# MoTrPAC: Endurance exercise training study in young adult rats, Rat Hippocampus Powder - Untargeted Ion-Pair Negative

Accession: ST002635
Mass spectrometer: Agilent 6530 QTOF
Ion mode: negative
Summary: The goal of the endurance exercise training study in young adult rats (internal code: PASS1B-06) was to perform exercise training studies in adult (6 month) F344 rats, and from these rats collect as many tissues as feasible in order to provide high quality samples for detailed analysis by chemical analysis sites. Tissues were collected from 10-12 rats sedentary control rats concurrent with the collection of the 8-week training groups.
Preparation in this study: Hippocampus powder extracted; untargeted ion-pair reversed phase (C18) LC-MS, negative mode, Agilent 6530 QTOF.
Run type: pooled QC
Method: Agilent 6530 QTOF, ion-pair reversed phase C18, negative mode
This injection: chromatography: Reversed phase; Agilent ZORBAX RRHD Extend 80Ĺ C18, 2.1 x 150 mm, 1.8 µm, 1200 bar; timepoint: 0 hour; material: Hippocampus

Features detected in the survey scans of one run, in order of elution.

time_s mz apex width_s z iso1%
827 675.033 1.8e3 12 - -
827 819.047 1.5e3 13 - -
827 776.037 1.3e3 19 - -
827 848.073 1.2e3 7 - -
827 862.057 1.2e3 17 - -
827 812.048 1.2e3 8 - -
827 944.069 1.1e3 10 - -
827 925.645 1.1e3 5 - -
827 858.076 1.0e3 10 - -
827 896.075 1.0e3 22 - -
827 941.069 9.7e2 7 - -
827 937.055 9.3e2 11 - -
828 868.065 2.1e3 70 - -
828 745.022 1.8e3 5 - -
828 769.047 1.7e3 7 - -
828 809.054 1.7e3 14 - -
828 712.041 1.4e3 35 - -
828 870.063 1.4e3 25 - -
828 762.046 1.3e3 12 - -
828 818.047 1.3e3 10 - -
828 753.043 1.3e3 16 - -
828 850.067 1.2e3 16 - -
828 858.060 1.2e3 13 - -
828 872.069 1.1e3 15 - -
828 645.019 1.1e3 12 - -
828 724.038 1.1e3 23 - -
828 917.058 9.7e2 7 - -
828 892.059 9.6e2 33 - -
828 633.021 9.4e2 11 - -
829 844.061 1.5e3 8 - -
829 806.052 1.3e3 11 - -
829 822.061 1.2e3 45 - -
829 800.021 1.2e3 7 - -
829 706.036 1.0e3 8 - -
829 661.014 9.5e2 12 - -
829 939.054 9.1e2 8 - -
830 401.898 2.7e3 38 - -
830 751.032 1.8e3 15 - -
830 821.044 1.6e3 9 - -
830 1123.000 1.2e3 46 - -
830 898.059 9.8e2 14 - -
830 712.410 9.6e2 8 - -
830 653.016 9.4e2 12 - -
831 813.065 1.5e3 7 - -
831 747.037 1.4e3 5 - -
831 875.046 1.3e3 11 - -
831 954.057 1.1e3 14 - -
831 882.061 1.1e3 33 - -
831 774.042 1.0e3 7 - -
831 867.044 9.6e2 21 - -
831 659.038 9.4e2 10 - -
832 769.037 1.4e3 5 - -
832 514.362 1.3e3 4 - -
832 766.037 1.2e3 7 - -
832 814.058 1.1e3 11 - -
832 1040.039 9.2e2 4 - -
832 1183.050 9.2e2 12 - -
833 826.786 3.9e3 54 - -
833 474.223 1.1e3 22 - -
833 873.055 1.1e3 7 - -
833 808.063 1.0e3 11 - -
834 911.764 3.5e3 63 - -
834 367.212 2.6e3 6 - -
834 707.023 1.4e3 14 - -
834 854.067 1.3e3 13 - -
834 725.025 1.3e3 13 - -
834 701.026 1.2e3 6 - -
834 472.252 1.1e3 15 - -
834 771.051 1.0e3 5 - -
834 764.043 1.0e3 11 - -
835 820.043 1.6e3 7 - -
835 1035.050 9.2e2 8 - -
836 571.853 2.1e3 60 - -
836 807.030 1.2e3 10 - -
836 854.050 1.2e3 34 - -
836 679.020 1.1e3 8 - -
836 677.033 9.8e2 10 - -
836 904.064 9.1e2 14 - -
837 838.050 1.2e3 18 - -
837 798.052 1.1e3 14 - -
837 490.238 1.0e3 6 - -
837 774.052 1.0e3 8 - -
838 411.250 2.4e3 9 - -
838 773.035 1.2e3 14 - -
838 745.169 1.1e3 6 - -
838 1129.053 1.1e3 10 - -
838 801.027 1.1e3 9 - -
838 1073.057 9.8e2 12 - -
838 796.045 9.2e2 8 - -
839 473.220 3.4e3 19 - -
839 797.037 1.4e3 6 - -
839 1085.061 1.3e3 10 - -
839 828.048 1.2e3 8 - -
839 1063.053 1.1e3 21 - -
839 836.066 1.1e3 13 - -
839 991.060 9.5e2 7 - -
839 785.040 9.1e2 8 - -
840 1133.047 1.2e3 11 - -
840 1013.043 1.1e3 16 - -
840 719.036 1.1e3 8 - -
840 874.057 1.0e3 13 - -
840 1082.068 9.2e2 7 - -
840 879.085 9.0e2 9 - -
841 953.046 2.0e3 54 - -
841 1135.060 1.3e3 12 - -
841 1005.052 1.0e3 19 - -
842 469.028 1.1e3 19 - -
842 1127.089 1.1e3 7 - -
842 1021.050 9.8e2 22 - -
843 1079.053 1.5e3 22 - -
843 1163.060 1.4e3 13 - -
843 1173.064 1.4e3 15 - -
843 1029.034 1.3e3 11 - -
843 1069.051 1.3e3 14 1 57
843 991.031 1.1e3 7 - -
843 988.057 9.4e2 9 - -
843 906.060 9.3e2 11 - -
844 1153.053 1.9e3 10 - -
844 1159.056 1.7e3 20 - -
844 1113.057 1.5e3 10 - -
844 713.037 1.3e3 8 - -
844 1155.067 1.3e3 11 - -
844 1139.066 1.2e3 17 1 100
844 1103.047 1.2e3 21 - -
844 1007.038 1.2e3 14 - -
844 1051.054 1.1e3 5 - -
844 772.045 9.7e2 7 - -
845 1193.066 1.5e3 15 - -
845 1115.048 1.5e3 25 1 54
845 1145.065 1.5e3 22 - -
845 1121.057 1.3e3 12 - -
845 1150.069 1.3e3 9 - -
845 844.062 1.1e3 13 - -
845 1027.052 1.0e3 10 - -
845 1186.074 9.9e2 21 - -
846 1173.048 1.8e3 10 - -
846 1161.060 1.7e3 14 - -
846 1187.064 1.4e3 15 1 89
846 1099.049 1.4e3 17 - -
846 494.298 1.3e3 12 - -
846 1021.031 1.1e3 16 - -
846 1166.074 1.0e3 10 - -
846 1120.059 1.0e3 8 - -
846 1015.045 9.8e2 11 - -
847 1197.057 2.2e3 21 - -
847 391.290 2.0e3 21 - -
847 1097.053 1.4e3 19 - -
847 1095.053 1.4e3 23 - -
847 1065.044 1.4e3 25 - -
847 1195.061 1.4e3 13 1 81
847 996.050 1.4e3 6 - -
847 1049.044 1.3e3 31 - -
847 1118.071 1.2e3 8 - -
847 1033.047 1.2e3 19 - -
847 1019.041 1.1e3 18 - -
847 830.047 1.1e3 12 - -
847 1086.069 1.0e3 6 - -
847 989.039 9.8e2 8 - -
848 1081.718 3.9e3 33 - -
848 1149.052 1.8e3 22 - -
848 1147.051 1.8e3 26 - -
848 1085.049 1.7e3 12 - -
848 1133.059 1.7e3 8 - -
848 1135.048 1.5e3 10 - -
848 1071.046 1.3e3 21 - -
848 1073.046 1.2e3 15 - -
848 1178.084 1.2e3 7 - -
848 1104.070 1.2e3 13 - -
848 1059.049 1.2e3 19 - -
848 992.053 1.1e3 15 - -
848 1100.068 1.1e3 14 - -
848 985.000 1.1e3 9 - -
848 132.922 1.1e3 13 - -
848 997.032 1.0e3 17 - -
848 937.036 1.0e3 21 - -
848 1026.069 9.6e2 9 - -
848 970.045 9.3e2 18 - -
850 1166.695 3.4e3 32 - -
850 1123.018 2.3e3 24 - -
850 486.875 2.2e3 21 - -
850 1155.050 2.2e3 11 - -
850 1141.052 1.9e3 23 - -
850 1185.053 1.6e3 22 - -
850 1030.061 1.1e3 6 - -
850 1074.064 1.0e3 11 - -
850 1034.058 1.0e3 14 - -
850 407.266 1.0e3 19 - -
851 1129.050 2.2e3 15 - -
851 1193.056 1.9e3 10 - -
851 1151.052 1.8e3 29 - -
851 1123.032 1.7e3 16 - -
851 1119.052 1.6e3 27 - -
851 1108.061 1.5e3 14 - -
851 1111.056 1.5e3 23 - -
851 1191.058 1.5e3 24 - -
851 1105.049 1.5e3 17 - -
851 1031.050 1.4e3 18 - -
851 1075.035 1.4e3 21 - -
851 1114.063 1.4e3 17 - -
851 1107.048 1.3e3 24 - -
851 1068.062 1.3e3 19 - -
851 1077.049 1.3e3 21 1 81
851 1017.052 1.3e3 11 - -
851 946.040 1.2e3 14 1 75
851 1088.057 1.1e3 18 - -
851 1010.053 1.1e3 15 - -
851 1064.043 1.1e3 6 - -
851 967.040 9.3e2 19 - -
851 957.021 9.1e2 8 - -
852 656.831 2.1e3 24 - -
852 1131.057 1.8e3 27 - -
852 1125.044 1.7e3 12 1 89
852 1171.053 1.6e3 28 - -
852 1093.049 1.6e3 23 - -
852 231.943 1.6e3 12 - -
852 1161.050 1.6e3 20 - -
852 1169.057 1.5e3 27 - -
852 1055.047 1.4e3 25 - -
852 1136.072 1.4e3 16 1 114
852 1066.053 1.3e3 19 - -
852 1072.055 1.3e3 19 - -
852 1043.044 1.3e3 9 - -
852 982.032 1.3e3 15 - -
852 1057.051 1.2e3 27 - -
852 956.035 1.1e3 7 - -
852 987.044 1.1e3 22 - -
852 942.052 9.3e2 7 - -
852 586.326 9.1e2 15 - -
853 1026.043 1.3e3 7 - -
853 1003.021 1.1e3 10 - -
854 741.809 2.9e3 75 - -
854 1167.058 2.0e3 25 - -
854 1189.052 1.8e3 9 - -
854 1067.044 1.7e3 24 - -
854 1040.047 1.7e3 17 1 100
854 1110.067 1.6e3 24 - -
854 1153.040 1.6e3 9 - -
854 494.331 1.6e3 18 - -
854 1177.052 1.5e3 29 - -
854 1146.050 1.5e3 12 - -
854 717.414 1.4e3 5 - -
854 1047.046 1.3e3 16 - -
854 1004.043 1.3e3 18 1 82
854 986.056 1.3e3 11 - -
854 1091.049 1.3e3 20 - -
854 1058.045 1.3e3 21 1 81
854 1053.046 1.3e3 20 - -
854 1009.033 1.3e3 24 - -
854 1101.047 1.3e3 25 - -
854 1028.049 1.3e3 9 - -
854 1003.044 9.9e2 18 - -
854 1000.058 9.8e2 17 - -
855 996.741 3.5e3 64 - -
855 1179.058 1.9e3 26 1 81
855 739.397 1.8e3 7 1 64
855 468.286 1.7e3 19 - -
855 1139.048 1.7e3 10 - -
855 1088.044 1.6e3 7 1 97
855 1142.068 1.5e3 24 - -
855 1160.062 1.5e3 16 - -
855 824.371 1.4e3 7 - -
855 1122.065 1.3e3 19 - -
855 988.030 1.3e3 12 - -
855 955.022 1.3e3 6 - -
855 976.052 1.2e3 15 - -
855 542.319 1.2e3 9 - -
855 951.022 1.1e3 8 - -
855 966.039 1.0e3 14 - -
855 968.028 1.0e3 11 - -
855 327.196 9.7e2 10 - -
855 910.999 9.6e2 14 - -
856 389.309 2.4e3 16 - -
856 1038.028 2.2e3 28 1 73
856 598.345 2.0e3 5 1 51
856 1187.046 1.8e3 10 - -
856 1106.061 1.8e3 18 - -
856 1124.058 1.7e3 21 - -
856 1157.058 1.6e3 6 1 79
856 1186.060 1.5e3 8 - -
856 1032.059 1.4e3 23 - -
856 993.034 1.3e3 14 - -
856 1027.031 1.3e3 7 - -
856 1036.051 1.3e3 10 - -
856 1037.038 1.2e3 21 - -
856 1045.044 1.2e3 33 - -
856 1015.033 1.1e3 5 - -
856 540.374 9.9e2 6 - -
857 1175.056 1.9e3 23 - -
857 1192.070 1.7e3 16 - -
857 1195.050 1.6e3 10 1 108
857 1184.069 1.6e3 16 - -
857 1148.065 1.6e3 18 - -
857 1109.052 1.6e3 23 - -
857 1145.050 1.5e3 17 - -
857 1061.044 1.5e3 23 - -
857 1054.052 1.4e3 5 - -
857 1070.060 1.3e3 16 - -
857 1074.065 1.3e3 7 - -
857 1076.063 1.3e3 20 - -
857 1042.043 1.3e3 17 - -
857 1011.038 1.1e3 9 - -
857 640.402 1.0e3 5 - -
858 494.281 1.9e3 20 - -
858 1185.021 1.7e3 9 - -
858 1174.038 1.4e3 8 - -
858 1020.033 1.4e3 28 - -
858 1023.008 1.3e3 9 - -
858 947.009 1.1e3 18 - -
858 993.007 1.1e3 8 - -
859 467.286 3.9e3 16 - -
859 471.264 3.6e3 23 1 46
859 484.277 2.5e3 22 - -
859 1143.045 2.0e3 22 - -
859 1183.049 2.0e3 9 - -
859 573.314 1.8e3 18 - -
859 1198.066 1.8e3 15 - -
859 1046.047 1.7e3 22 - -
859 1163.030 1.7e3 7 - -
859 1166.063 1.7e3 17 - -
859 1162.062 1.7e3 19 1 79
859 1044.051 1.6e3 19 - -
859 1094.063 1.5e3 17 - -
859 1178.065 1.4e3 10 - -
859 498.298 1.4e3 5 - -
859 1056.059 1.3e3 17 - -
859 1078.048 1.2e3 5 - -
859 988.046 1.2e3 9 - -
859 998.057 1.2e3 5 - -
859 1034.048 1.1e3 6 - -
859 978.039 1.1e3 10 - -
860 1119.024 1.7e3 6 - -
861 471.251 3.8e3 12 - -
861 1172.040 2.0e3 15 - -
861 1136.034 1.8e3 9 - -
861 1154.029 1.7e3 9 - -
861 1151.016 1.7e3 6 - -
861 1186.035 1.6e3 6 - -
861 1166.020 1.6e3 12 - -
861 1120.997 1.5e3 7 - -
861 1157.011 1.5e3 16 - -
861 1107.011 1.5e3 19 - -
861 1115.017 1.4e3 15 - -
861 1013.003 1.3e3 18 - -
861 1033.004 1.3e3 8 - -
861 986.019 1.2e3 10 - -
861 1017.009 1.1e3 12 - -
862 1170.029 2.1e3 17 - -
862 1092.018 1.8e3 12 1 92
862 1141.016 1.6e3 8 1 103
862 1080.019 1.5e3 12 - -
862 1052.021 1.4e3 21 - -
862 1035.003 1.3e3 12 - -
862 996.007 1.2e3 6 - -
862 944.986 1.1e3 6 - -
862 950.994 1.1e3 5 - -
862 990.013 1.1e3 12 - -
862 1009.001 1.0e3 8 - -
862 1004.013 9.9e2 32 - -
863 130.941 2.1e3 12 - -
863 1081.005 1.7e3 14 - -
863 1062.002 1.7e3 8 - -
863 1088.015 1.6e3 12 1 84
863 1180.028 1.6e3 8 - -
863 750.382 1.6e3 5 - -
863 1100.018 1.5e3 8 - -
863 1130.024 1.5e3 13 - -
863 1165.002 1.5e3 13 - -
863 1056.022 1.5e3 29 - -
863 350.115 1.2e3 4 - -
863 1018.008 1.1e3 8 - -
863 973.001 9.9e2 5 - -
864 1122.028 2.0e3 7 - -
864 1182.024 1.9e3 17 - -
864 1114.027 1.6e3 8 - -
864 1054.023 1.6e3 22 - -
864 1190.043 1.4e3 17 - -
864 1175.014 1.4e3 13 - -
864 493.326 1.3e3 14 - -
864 1069.021 1.2e3 18 - -
864 1053.009 1.2e3 13 - -
864 995.009 1.1e3 8 - -
865 806.996 3.8e3 9 - -
865 976.955 2.9e3 11 - -
865 1061.922 2.7e3 8 - -
865 496.301 2.4e3 12 - -
865 787.230 2.4e3 6 - -
865 1034.012 1.8e3 17 - -
865 1131.010 1.8e3 13 - -
865 1128.028 1.6e3 13 - -
865 1197.022 1.6e3 6 - -
865 1120.026 1.6e3 9 - -
865 1042.154 1.6e3 6 - -
865 1058.017 1.6e3 8 - -
865 1181.015 1.5e3 12 - -
865 379.146 1.5e3 9 - -
865 998.020 1.4e3 8 - -
865 1179.007 1.4e3 12 - -
865 1105.014 1.4e3 7 1 106
865 485.266 1.1e3 12 - -
865 1061.030 1.1e3 20 - -
